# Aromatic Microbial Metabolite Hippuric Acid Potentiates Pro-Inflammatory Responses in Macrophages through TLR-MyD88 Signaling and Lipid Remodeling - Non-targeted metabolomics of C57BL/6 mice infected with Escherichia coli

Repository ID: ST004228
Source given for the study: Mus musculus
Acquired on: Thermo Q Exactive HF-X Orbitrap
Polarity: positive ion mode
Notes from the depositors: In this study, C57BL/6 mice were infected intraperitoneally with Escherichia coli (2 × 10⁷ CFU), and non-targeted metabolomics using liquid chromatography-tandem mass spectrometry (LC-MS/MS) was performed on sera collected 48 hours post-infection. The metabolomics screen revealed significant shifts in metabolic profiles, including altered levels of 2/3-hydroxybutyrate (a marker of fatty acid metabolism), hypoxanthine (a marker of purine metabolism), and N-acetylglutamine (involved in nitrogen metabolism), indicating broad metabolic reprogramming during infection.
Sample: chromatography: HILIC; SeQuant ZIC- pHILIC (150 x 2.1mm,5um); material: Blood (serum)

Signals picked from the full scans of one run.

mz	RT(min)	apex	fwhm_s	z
269.175	2.59	1.6e5	26	-
159.158	2.59	1.5e5	27	-
281.248	2.59	1.2e5	10	-
246.207	2.61	3.7e6	25	-
69.070	2.61	1.7e5	20	-
138.113	2.61	1.5e5	33	-
174.085	2.61	1.5e5	27	-
100.112	2.61	1.4e5	31	-
110.105	2.61	1.4e5	24	-
184.105	2.61	1.2e5	13	-
441.333	2.62	2.2e5	22	-
388.255	2.62	1.7e5	17	-
730.465	2.62	1.6e5	37	-
165.128	2.62	1.5e5	46	-
117.103	2.62	1.5e5	12	-
244.134	2.62	1.5e5	29	-
257.179	2.62	1.3e5	10	-
361.045	2.62	1.3e5	13	-
344.228	2.64	4.0e5	150	-
279.232	2.64	1.8e5	54	-
599.391	2.64	1.8e5	29	-
378.072	2.64	1.6e5	13	-
129.055	2.64	1.4e5	6	-
115.087	2.66	1.2e6	19	-
133.086	2.66	7.7e5	249	-
248.222	2.66	6.7e5	20	-
147.056	2.66	4.1e5	232	-
498.804	2.66	2.6e5	13	-
208.155	2.66	1.9e5	33	-
183.079	2.66	1.7e5	25	-
206.103	2.66	1.6e5	6	-
212.150	2.68	2.3e6	87	1
256.176	2.68	1.2e6	124	-
193.134	2.68	7.4e5	258	-
210.080	2.68	6.9e5	6	-
261.121	2.68	5.9e5	15	-
267.172	2.68	4.2e5	191	-
98.072	2.68	3.4e5	11	-
400.245	2.68	3.3e5	110	-
171.066	2.68	2.8e5	28	-
306.182	2.68	2.6e5	29	-
166.087	2.68	2.5e5	16	-
177.113	2.68	2.4e5	38	-
150.121	2.68	2.2e5	96	-
260.129	2.68	2.1e5	52	-
293.693	2.68	2.0e5	42	-
164.137	2.68	1.8e5	202	-
163.149	2.68	1.8e5	15	-
267.159	2.68	1.3e5	30	-
210.113	2.68	1.2e5	9	-
185.083	2.70	5.3e6	6	-
110.051	2.70	3.3e6	6	-
101.070	2.70	2.8e6	4	-
208.068	2.70	2.6e6	6	-
402.213	2.70	2.4e6	4	-
239.149	2.70	1.7e6	259	1
83.061	2.70	1.5e6	25	-
129.064	2.70	9.8e5	6	-
210.089	2.70	9.1e5	3	-
228.124	2.70	8.9e5	6	-
310.178	2.70	7.2e5	6	-
289.149	2.70	5.7e5	8	-
187.083	2.70	5.3e5	4	-
424.218	2.70	5.0e5	4	-
123.082	2.70	4.1e5	3	-
156.102	2.70	3.1e5	11	-
121.029	2.70	3.0e5	53	-
245.191	2.70	2.8e5	9	-
484.231	2.70	1.9e5	26	-
532.440	2.70	1.7e5	51	-
555.365	2.70	1.7e5	25	-
207.138	2.70	1.7e5	10	-
538.164	2.70	1.4e5	19	-
247.227	2.70	1.3e5	29	-
50.544	2.72	5.3e6	7	-
50.545	2.72	3.7e6	8	-
196.064	2.72	2.9e6	4	-
203.178	2.72	2.0e6	7	1
232.118	2.72	1.4e6	9	-
84.081	2.72	1.2e6	7	-
246.188	2.72	1.0e6	8	-
127.076	2.72	7.1e5	36	-
188.129	2.72	6.6e5	7	-
146.118	2.72	6.5e5	7	-
50.795	2.72	6.5e5	7	-
123.056	2.72	5.6e5	6	-
166.063	2.72	5.2e5	4	-
60.045	2.72	5.0e5	190	-
50.796	2.72	5.0e5	7	-
203.019	2.72	5.0e5	4	-
201.347	2.72	4.3e5	3	-
142.123	2.72	3.5e5	8	-
97.076	2.72	3.2e5	6	-
225.124	2.72	2.9e5	13	-
127.087	2.72	2.9e5	26	-
176.092	2.72	2.9e5	11	-
220.118	2.72	2.8e5	7	-
287.222	2.72	2.3e5	123	-
193.159	2.72	2.2e5	49	-
213.095	2.72	2.1e5	25	-
100.112	2.72	2.1e5	20	-
146.082	2.72	2.0e5	11	-
221.154	2.72	1.6e5	15	-
130.061	2.72	1.6e5	13	-
141.055	2.72	1.6e5	7	-
88.112	2.72	1.5e5	11	-
245.139	2.72	1.3e5	15	-
152.071	2.74	2.9e6	4	-
168.075	2.74	2.0e6	7	-
265.089	2.74	1.3e6	4	-
85.065	2.74	6.8e5	10	-
139.051	2.74	5.7e5	6	-
173.165	2.74	2.7e5	185	-
356.280	2.74	2.0e5	145	-
265.180	2.74	1.8e5	30	-
83.086	2.74	1.5e5	72	-
125.071	2.74	1.5e5	35	-
144.102	2.74	1.4e5	15	-
346.171	2.75	8.0e5	4	-
548.203	2.75	6.1e5	7	-
283.166	2.75	3.1e5	8	-
198.113	2.75	2.6e5	45	-
263.082	2.75	2.5e5	128	-
227.165	2.75	1.8e5	26	-
193.144	2.75	1.5e5	172	-
128.071	2.75	1.5e5	9	-
188.092	2.77	1.3e6	8	-
177.087	2.77	6.3e5	4	-
383.218	2.77	3.8e5	291	-
87.044	2.77	3.0e5	310	-
305.252	2.77	1.9e5	215	-
207.175	2.77	1.9e5	70	-
124.040	2.77	1.3e5	7	-
151.148	2.77	1.3e5	19	-
217.108	2.79	5.2e6	124	-
126.067	2.79	3.9e5	8	-
101.071	2.79	2.2e5	46	-
202.144	2.79	2.0e5	79	-
164.092	2.79	2.0e5	7	-
357.717	2.79	1.9e5	15	-
433.332	2.79	1.5e5	36	-
143.071	2.79	1.4e5	85	-
200.146	2.79	1.2e5	9	-
300.145	2.79	1.2e5	7	-
129.066	2.81	2.1e5	12	-
72.081	2.81	1.5e5	8	-
385.274	2.81	1.4e5	9	-
212.089	2.83	3.2e5	12	-
371.102	2.83	1.4e5	14	-
194.085	2.85	5.5e6	8	-
200.165	2.85	1.3e5	89	-
172.097	2.87	5.8e5	112	-
213.095	2.87	3.4e5	5	-
105.070	2.87	2.8e5	17	-
239.107	2.87	1.5e5	23	-
199.133	2.87	1.4e5	46	-
82.065	2.87	1.3e5	18	-
237.149	2.89	1.4e5	7	-
442.290	2.89	1.3e5	14	-
336.326	2.89	1.3e5	7	-
277.104	2.89	1.1e5	5	-
134.082	2.90	1.5e5	12	-
274.165	2.90	1.5e5	12	-
149.133	2.90	1.4e5	32	-
366.168	2.92	4.8e5	14	-
196.118	2.92	1.9e5	11	-
210.113	2.92	1.1e5	10	-
213.149	2.94	1.4e5	17	-
218.103	2.96	2.1e5	24	-
538.163	2.96	1.4e5	83	-
251.165	2.96	1.3e5	9	-
318.191	2.96	1.2e5	8	-
127.076	2.98	5.0e5	7	-
337.260	2.98	1.2e5	14	-
131.086	2.98	1.2e5	126	-
110.105	2.98	1.2e5	7	-
396.917	3.00	1.6e5	92	-
208.155	3.00	1.4e5	94	-
163.112	3.00	1.3e5	9	-
88.040	3.00	1.1e5	8	-
225.185	3.02	1.5e5	27	-
155.118	3.04	1.3e5	67	-
206.176	3.04	1.2e5	16	-
144.102	3.04	1.2e5	35	-
72.081	3.04	1.1e5	7	-
119.090	3.05	4.8e5	49	-
137.133	3.05	1.4e5	69	-
129.055	3.05	1.3e5	29	-
314.180	3.05	1.3e5	50	-
203.186	3.05	1.1e5	6	-
162.113	3.07	5.3e5	11	-
127.076	3.07	4.9e5	9	-
225.124	3.07	1.2e5	6	-
191.054	3.07	1.1e5	10	-
104.073	3.09	1.9e5	23	-
219.196	3.09	1.6e5	94	-
98.097	3.09	1.4e5	69	-
217.108	3.11	5.1e6	11	-
106.065	3.11	1.3e5	126	-
124.097	3.13	2.7e6	16	-
251.001	3.13	1.6e5	34	-
140.011	3.13	1.5e5	84	-
388.255	3.13	1.4e5	101	-
300.145	3.13	1.3e5	26	-
187.133	3.13	1.3e5	15	-
144.139	3.13	1.2e5	32	-
163.039	3.13	1.1e5	70	-
146.082	3.15	2.7e5	18	-
105.070	3.15	1.9e5	21	-
150.063	3.15	1.1e5	11	-
164.092	3.17	5.0e5	12	-
299.258	3.17	1.3e5	38	-
86.097	3.17	1.2e5	8	-
220.118	3.17	1.2e5	11	-
114.067	3.17	1.1e5	14	-
141.114	3.19	5.0e6	95	-
355.160	3.19	2.8e5	14	-
337.150	3.19	2.6e5	14	-
111.056	3.19	1.6e5	31	-
219.087	3.19	1.5e5	11	-
377.142	3.19	1.4e5	6	-
232.191	3.19	1.2e5	15	-
104.046	3.19	1.2e5	33	-
192.123	3.19	1.1e5	94	-
108.045	3.19	1.1e5	8	-
127.076	3.22	4.8e5	8	-
212.091	3.22	4.7e5	21	-
244.118	3.22	1.4e5	88	-
256.264	3.22	1.4e5	86	-
118.123	3.24	2.4e5	20	-
208.191	3.24	1.3e5	23	-
69.070	3.26	1.7e5	57	-
114.094	3.26	1.3e5	6	-
204.088	3.26	1.2e5	16	-
166.087	3.26	1.2e5	38	-
106.087	3.30	1.2e5	27	-
264.254	3.30	1.2e5	40	-
209.190	3.32	2.9e5	278	-
212.090	3.36	4.2e5	36	-
84.081	3.36	1.2e5	48	-
212.128	3.36	1.1e5	12	-
156.052	3.39	2.8e5	103	-
149.020	3.39	1.2e5	45	-
191.054	3.39	1.1e5	63	-
113.035	3.39	1.1e5	62	-
212.091	3.41	4.3e5	11	-
264.160	3.41	1.3e5	52	-
210.113	3.43	1.1e5	32	-
127.076	3.45	4.0e5	24	-
216.067	3.45	1.6e5	61	-
128.071	3.45	1.3e5	57	-
204.088	3.45	1.1e5	8	-
182.191	3.45	1.1e5	17	-
204.187	3.47	1.5e5	24	-
165.128	3.51	1.2e5	18	-
241.144	3.51	1.1e5	40	-
190.108	3.53	2.8e6	8	-
134.118	3.53	2.4e5	18	-
225.124	3.54	1.6e5	224	-
108.045	3.54	1.3e5	74	-
105.070	3.58	1.9e5	68	-
150.113	3.62	1.7e5	35	-
130.061	3.62	1.3e5	74	-
190.108	3.64	2.8e6	7	-
337.260	3.64	1.3e5	56	-
254.248	3.64	1.2e5	5	-
122.081	3.68	3.5e6	14	-
212.105	3.70	1.8e5	14	-
246.170	3.70	1.2e5	37	-
446.120	3.70	1.1e5	22	-
149.118	3.73	2.3e6	178	-
72.081	3.75	1.4e5	70	-
320.243	3.75	1.3e5	23	-
611.185	3.75	1.2e5	42	-
58.065	3.77	1.1e5	14	-
244.228	3.83	1.4e5	77	-
336.181	3.85	1.2e5	17	-
61.040	3.87	2.4e6	105	-
73.065	3.87	1.7e6	49	-
212.090	3.87	4.9e5	40	-
227.201	3.87	1.4e5	122	-
114.094	3.87	1.4e5	19	-
214.102	3.87	1.1e5	45	-
253.217	3.89	1.2e5	27	-
173.081	3.90	1.4e6	23	-
232.191	3.90	1.1e5	27	-
101.071	3.92	2.3e5	76	-
85.051	3.92	1.5e5	92	-
199.133	3.92	1.2e5	50	-
180.102	3.94	1.9e5	148	-
447.347	3.94	1.1e5	79	-
236.222	3.94	1.1e5	50	-
190.108	3.96	3.1e6	36	-
124.097	3.96	2.9e6	54	-
204.088	3.96	1.2e5	58	-
122.082	3.98	3.4e6	14	-
212.103	3.98	3.6e5	11	-
313.984	3.98	1.5e5	89	-
419.132	3.98	1.2e5	16	-
182.191	4.02	1.3e5	40	-
113.071	4.02	1.2e5	60	-
152.128	4.04	5.5e6	54	-
260.129	4.04	1.5e5	58	-
391.961	4.06	2.5e5	94	-
270.316	4.06	1.3e5	47	-
136.062	4.06	1.2e5	24	-
212.099	4.07	7.0e5	5	-
127.076	4.09	3.9e5	27	-
376.234	4.09	1.5e5	23	-
86.060	4.11	1.7e6	73	-
173.081	4.11	1.4e6	5	-
124.087	4.11	2.0e5	69	-
126.103	4.13	1.1e5	35	-
299.259	4.13	1.1e5	40	-
258.170	4.15	1.9e6	17	1
217.108	4.17	5.0e6	6	-
135.105	4.17	1.6e5	18	-
122.082	4.19	3.4e6	25	-
166.108	4.19	1.3e5	88	-
149.133	4.19	1.2e5	47	-
141.114	4.21	5.2e6	34	-
345.087	4.23	7.0e5	23	1
317.100	4.23	5.3e5	22	-
106.075	4.23	1.1e5	66	-
190.108	4.24	2.9e6	25	-
83.061	4.24	1.4e6	195	-
210.134	4.24	7.1e5	27	1
121.086	4.24	3.5e5	273	-
167.143	4.24	1.2e5	93	-
187.133	4.24	1.2e5	9	-
212.090	4.26	5.2e5	54	-
277.200	4.26	1.4e5	92	-
132.066	4.26	1.3e5	65	-
149.020	4.26	1.1e5	22	-
154.108	4.28	3.9e6	6	-
714.470	4.28	1.7e6	11	1
216.124	4.28	1.6e5	6	-
284.332	4.28	1.4e5	36	-
184.170	4.28	1.3e5	34	-
247.227	4.28	1.2e5	91	-
473.192	4.30	2.0e5	14	-
376.260	4.30	1.8e5	14	-
433.332	4.32	1.6e5	95	-
150.077	4.32	1.4e5	19	-
88.040	4.32	1.3e5	20	-
144.102	4.32	1.1e5	104	-
217.108	4.34	5.2e6	14	-
173.081	4.34	1.4e6	46	-
211.133	4.34	1.5e5	43	-
104.073	4.34	1.5e5	10	-
300.701	4.34	1.4e5	8	-
124.097	4.38	2.9e6	8	-
212.091	4.38	4.2e5	25	-
356.155	4.40	2.6e5	25	-
316.212	4.40	1.5e5	26	-
147.102	4.40	1.5e5	152	-
227.128	4.40	1.3e5	80	-
314.180	4.40	1.1e5	31	-
83.049	4.41	5.0e6	7	-
258.082	4.41	2.7e6	32	-
537.166	4.41	2.2e5	25	-
141.128	4.41	1.2e5	53	-
124.097	4.43	3.1e6	17	-
71.049	4.43	2.7e6	24	1
127.076	4.43	3.5e5	20	-
156.112	4.43	1.5e5	11	-
225.185	4.43	1.1e5	69	-
152.129	4.45	5.0e6	10	-
112.076	4.45	5.3e5	26	-
385.207	4.45	5.0e5	20	-
424.187	4.45	1.8e5	19	-
323.167	4.45	1.2e5	24	-
70.285	4.45	1.1e5	17	-
160.097	4.47	1.3e6	25	-
442.227	4.47	3.5e5	17	-
85.076	4.47	2.4e5	97	-
311.186	4.47	1.7e5	32	-
450.194	4.47	1.4e5	31	-
405.173	4.47	1.3e5	33	-
259.085	4.47	1.2e5	32	-
140.011	4.47	1.1e5	66	-
122.081	4.49	2.8e6	7	-
263.130	4.49	1.6e6	19	1
299.171	4.49	4.4e5	18	-
245.120	4.49	4.3e5	19	-
82.065	4.49	3.4e5	26	-
445.165	4.49	2.9e5	26	-
441.230	4.49	1.6e5	19	-
178.108	4.49	1.3e5	11	-
83.049	4.51	5.4e6	18	1
86.060	4.51	1.7e6	12	-
348.097	4.51	1.8e5	26	-
278.186	4.51	1.8e5	15	-
303.123	4.53	3.9e6	16	1
280.144	4.53	3.5e6	19	1
159.063	4.53	2.2e6	18	1
423.183	4.53	9.0e5	36	-
383.208	4.53	8.6e5	19	-
257.085	4.53	6.1e5	31	-
137.078	4.53	4.4e5	14	-
